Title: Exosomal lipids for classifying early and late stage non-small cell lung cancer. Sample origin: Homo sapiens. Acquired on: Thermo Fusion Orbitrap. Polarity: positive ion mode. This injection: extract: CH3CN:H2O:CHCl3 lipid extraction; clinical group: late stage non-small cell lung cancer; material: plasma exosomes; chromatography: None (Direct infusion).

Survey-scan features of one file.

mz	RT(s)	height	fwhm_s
766.504	52	1.3e5	43
834.754	52	6.3e4	48
872.539	57	5.7e4	54
708.798	68	7.2e4	32
669.629	68	6.3e4	22
478.975	68	6.2e4	32
833.586	68	5.7e4	43
877.805	74	1.7e6	48
810.601	74	1.1e6	27
785.588	74	3.8e5	27
502.339	74	8.5e4	70
446.123	74	6.0e4	32
788.672	74	5.5e4	54
423.275	79	7.4e4	65
590.889	79	6.9e4	38
537.169	79	5.7e4	48
898.734	84	6.8e4	65
785.588	90	3.3e5	113
880.824	90	6.0e4	38
430.914	95	1.1e6	81
498.901	95	1.0e6	75
362.926	95	5.8e5	81
702.864	95	5.5e5	65
770.851	95	2.4e5	65
540.889	95	1.1e5	59
608.877	95	1.0e5	65
567.892	95	9.6e4	65
429.089	95	7.6e4	54
573.161	95	6.9e4	43
692.634	95	6.6e4	102
472.902	95	6.5e4	59
708.820	95	6.2e4	22
877.805	106	1.5e6	59
480.322	106	1.1e5	65
620.746	106	7.5e4	75
601.394	106	7.0e4	38
1213.093	111	7.0e4	22
459.416	111	6.2e4	38
604.354	127	1.3e5	102
898.584	127	8.6e4	81
921.774	127	7.8e4	145
282.279	127	7.6e4	38
474.291	127	7.1e4	59
766.831	133	7.1e4	70
590.889	138	6.5e4	27
524.361	144	7.6e4	48
759.637	144	5.5e4	22
547.035	149	7.8e4	70
835.666	149	5.0e4	43
808.585	160	4.2e5	43
833.586	160	5.9e4	43
300.290	165	9.4e4	140
518.318	165	6.5e4	97
1001.791	165	6.2e4	43
766.505	170	1.3e5	81
568.876	170	1.1e5	70
737.815	170	1.1e5	129
273.298	170	1.0e5	113
502.837	170	8.9e4	81
256.300	170	8.3e4	135
565.362	170	8.3e4	118
502.348	170	7.7e4	108
430.265	170	7.4e4	75
764.574	176	5.3e5	43
750.559	176	3.4e5	43
388.342	176	1.1e5	75
648.380	176	9.8e4	108
601.645	176	9.6e4	43
445.288	176	8.6e4	32
217.084	176	8.3e4	59
299.162	176	6.7e4	140
877.805	181	1.7e6	38
520.333	181	4.3e5	118
792.605	181	2.5e5	38
472.275	181	1.2e5	102
877.073	181	1.1e5	145
412.434	181	8.6e4	70
564.499	181	8.3e4	81
752.490	181	6.7e4	32
386.238	181	6.4e4	32
202.078	187	2.7e6	32
371.228	187	1.5e5	118
270.206	187	8.6e4	22
195.102	192	2.8e6	86
235.169	192	2.3e6	59
279.232	192	1.9e6	43
548.504	192	3.8e5	91
251.201	192	3.5e5	43
333.204	192	3.5e5	43
253.180	192	3.2e5	43
251.164	192	2.7e5	43
245.267	192	2.6e5	113
269.175	192	2.1e5	38
275.162	192	2.0e5	48
237.185	192	1.7e5	43
473.399	192	1.6e5	27
309.206	192	1.4e5	48
223.169	192	1.2e5	38
227.128	192	1.1e5	32
209.154	192	1.0e5	86
